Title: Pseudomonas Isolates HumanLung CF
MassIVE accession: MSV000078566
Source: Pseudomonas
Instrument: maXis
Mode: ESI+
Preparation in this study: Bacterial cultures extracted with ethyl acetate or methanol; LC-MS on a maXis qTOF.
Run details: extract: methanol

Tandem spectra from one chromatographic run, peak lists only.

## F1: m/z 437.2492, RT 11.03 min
strong (>30%): 126.1240 151.0377 165.0153 184.8840 255.1294 260.3105 265.9644 320.8697 337.0886 339.2071 367.1381 434.2599 435.2235 435.3413

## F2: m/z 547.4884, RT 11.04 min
strong (>30%): 129.9854 173.1635 184.1165 334.1724 377.1485 412.8691 417.1536 442.3119 451.2406 481.2607 503.2212 512.3004 522.0153 545.3978

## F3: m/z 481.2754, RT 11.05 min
strong (>30%): 441.2948 442.3051
medium (5-30%): 150.0344 157.1232 201.0727 223.1381 273.9190 276.1729 291.2363 324.3702 334.2199 446.7843 448.2449 478.3763

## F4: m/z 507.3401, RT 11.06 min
strong (>30%): 110.0361 114.0864 289.1957 304.9730 341.1891 341.9356 438.2432 441.2561 442.2948 468.9694 504.3264 505.1024 505.1548 505.3207

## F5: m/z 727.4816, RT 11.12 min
strong (>30%): 685.4324 686.4270
medium (5-30%): 158.9652 226.9517 261.1615 299.1935 316.0098 444.9767 487.3328 589.5261 591.5278 714.4523 723.4865 724.5148

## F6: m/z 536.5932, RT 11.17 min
strong (>30%): 265.9636 284.2923 333.9452 336.9301 347.1983 401.9290 440.3469 534.8385
medium (5-30%): 149.1022 232.9780 302.0649 342.2516 406.1886 517.2976

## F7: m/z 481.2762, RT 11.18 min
strong (>30%): 226.9524 413.2610 441.2986
medium (5-30%): 129.9308 141.1638 149.0244 173.0760 176.1242 212.1165 375.2262 414.1959 441.3537 478.3265 479.4151

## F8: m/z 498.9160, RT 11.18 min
strong (>30%): 226.9493 455.3151
medium (5-30%): 137.1152 158.9683 159.9652 192.8711 315.1727 362.9294 428.7087 456.3177 495.5595 496.3704 497.3450 497.3950

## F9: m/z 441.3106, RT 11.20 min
strong (>30%): 203.1828 231.0838 236.9829 253.9516 316.1517 337.2200 379.7301 399.2173 414.9213 423.2593 423.8326 438.2369 439.2429 439.3403

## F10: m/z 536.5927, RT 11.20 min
strong (>30%): 136.0062 215.0915 226.9525 231.0868 256.2811 265.9608 269.3311 271.3135 284.2950 427.1654 492.3271 518.2804 533.2860 534.5283

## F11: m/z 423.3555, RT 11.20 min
strong (>30%): 134.9986 185.0193 206.9954 226.9475 257.0653 283.2607 297.2841 311.8396 338.1378 379.2379 381.2438 395.8610 419.8196 421.2203

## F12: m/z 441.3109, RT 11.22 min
strong (>30%): 189.0547 231.0808 269.2984 295.7560 301.9820 307.1944 315.1159 331.9246 378.9357 434.8072 438.2392 439.2238 439.2774 439.3385
